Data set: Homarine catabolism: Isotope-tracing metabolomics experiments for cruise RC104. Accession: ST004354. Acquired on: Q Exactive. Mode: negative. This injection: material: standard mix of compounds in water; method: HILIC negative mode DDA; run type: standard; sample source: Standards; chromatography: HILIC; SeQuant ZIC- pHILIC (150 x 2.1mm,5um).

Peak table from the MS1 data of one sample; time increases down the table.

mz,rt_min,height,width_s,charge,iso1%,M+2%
76.9868,11.73,2.2e4,9,-,-,-
154.0612,11.73,2.1e4,23,-,-,-
138.0298,11.73,1.7e4,19,-,-,-
100.0028,11.73,1.6e4,18,-,-,-
148.0507,11.76,6.7e4,35,-,-,-
171.0669,11.76,5.4e4,14,-,-,-
133.0509,11.76,4.6e4,13,-,-,-
160.0508,11.76,1.7e4,24,-,-,-
130.0400,11.78,6.5e4,13,-,-,-
122.0349,11.78,5.9e4,14,-,-,-
157.0511,11.78,5.8e4,13,-,-,-
159.0667,11.78,4.3e4,13,-,-,-
186.0778,11.78,4.0e4,14,-,-,-
175.0618,11.78,3.5e4,23,-,-,-
90.0085,11.78,3.2e4,7,-,-,-
66.0085,11.78,3.1e4,10,-,-,-
173.0461,11.78,2.5e4,9,-,-,-
173.0825,11.78,2.2e4,8,-,-,-
133.0590,11.78,2.0e4,15,-,-,-
116.0242,11.78,1.9e4,20,-,-,-
190.0727,11.78,1.9e4,15,-,-,-
202.0729,11.78,1.7e4,19,-,-,-
89.0132,11.78,1.7e4,9,-,-,-
164.0456,11.78,1.7e4,14,-,-,-
148.0619,11.78,1.6e4,14,-,-,-
187.0618,11.78,1.6e4,19,-,-,-
88.0027,11.78,1.4e4,135,-,-,-
139.0503,11.78,1.0e4,9,-,-,-
122.5008,11.78,9.8e3,13,-,-,-
93.0001,11.80,1.1e4,16,-,-,-
117.0197,11.80,9.8e3,13,-,-,-
61.0166,11.82,4.1e4,13,-,-,-
227.0575,11.82,1.1e4,15,-,-,-
199.9565,11.82,9.8e3,15,-,-,-
212.8735,11.85,5.0e4,38,-,-,-
257.9474,11.85,1.7e4,11,-,-,-
157.0106,11.85,1.6e4,13,-,-,-
238.9484,11.85,1.3e4,24,-,-,-
118.0399,11.87,5.4e4,13,-,-,-
150.9585,11.87,3.0e4,36,-,-,-
146.0714,11.87,2.3e4,33,-,-,-
125.8988,11.87,1.7e4,21,-,-,-
119.0239,11.87,1.6e4,14,-,-,-
161.0824,11.87,1.5e4,15,-,-,-
152.0344,11.87,1.1e4,47,-,-,-
165.0774,11.87,1.1e4,11,-,-,-
119.0603,11.87,1.1e4,36,-,-,-
211.2785,11.88,3.9e4,10,-,-,-
230.9670,11.88,1.4e4,58,-,-,-
78.9656,11.88,1.2e4,10,-,-,-
102.9875,11.88,1.1e4,10,-,-,-
211.9120,11.90,4.4e4,17,-,-,-
105.9347,11.90,2.8e4,59,-,-,-
117.0909,11.90,1.7e4,122,-,-,-
139.9745,11.90,1.5e4,13,-,-,-
141.0004,11.95,6.5e4,21,-,-,-
94.9630,11.95,3.3e4,20,-,-,-
215.9932,11.95,1.6e4,44,-,-,-
76.9968,11.97,2.3e4,24,-,-,-
200.9531,11.97,1.3e4,24,-,-,-
157.9970,11.99,2.0e4,17,-,-,-
142.0350,11.99,1.4e4,16,-,-,-
164.9386,11.99,1.3e4,29,-,-,-
79.9561,11.99,1.3e4,14,-,-,-
211.2800,12.01,4.6e4,23,-,-,-
178.0022,12.01,3.0e4,14,-,-,-
107.0490,12.01,1.1e4,36,-,-,-
116.0705,12.03,2.0e4,19,-,-,-
148.0619,12.03,1.5e4,12,-,-,-
135.9599,12.03,1.2e4,7,-,-,-
216.0185,12.05,1.9e4,13,-,-,-
248.9652,12.05,1.6e4,11,-,-,-
133.0397,12.05,1.6e4,32,-,-,-
212.2373,12.07,3.0e4,16,-,-,-
149.0459,12.07,2.4e4,21,-,-,-
157.0002,12.07,1.9e4,28,-,-,-
182.0427,12.07,1.4e4,18,-,-,-
143.0703,12.07,1.2e4,17,-,-,-
160.9486,12.07,1.2e4,13,-,-,-
139.9745,12.07,1.1e4,14,-,-,-
212.3618,12.07,1.0e4,9,-,-,-
175.0434,12.07,1.0e4,14,-,-,-
200.0409,12.09,6.3e4,17,-,-,-
114.9006,12.09,1.6e4,34,-,-,-
77.9683,12.09,1.0e4,29,-,-,-
150.9585,12.11,3.9e4,18,-,-,-
142.0500,12.11,2.6e4,15,-,-,-
130.0499,12.11,2.4e4,28,-,-,-
196.0097,12.11,1.9e4,22,-,-,-
258.0319,12.11,1.7e4,21,-,-,-
119.0239,12.11,1.4e4,11,-,-,-
108.0384,12.11,1.2e4,11,-,-,-
87.0173,12.11,1.1e4,11,-,-,-
98.0235,12.13,6.1e4,31,-,-,-
214.0202,12.13,3.5e4,14,-,-,-
152.0456,12.13,1.7e4,33,-,-,-
94.0286,12.13,1.7e4,20,-,-,-
212.1242,12.13,1.4e4,8,-,-,-
114.0549,12.13,1.3e4,31,-,-,-
123.0188,12.13,1.3e4,9,-,-,-
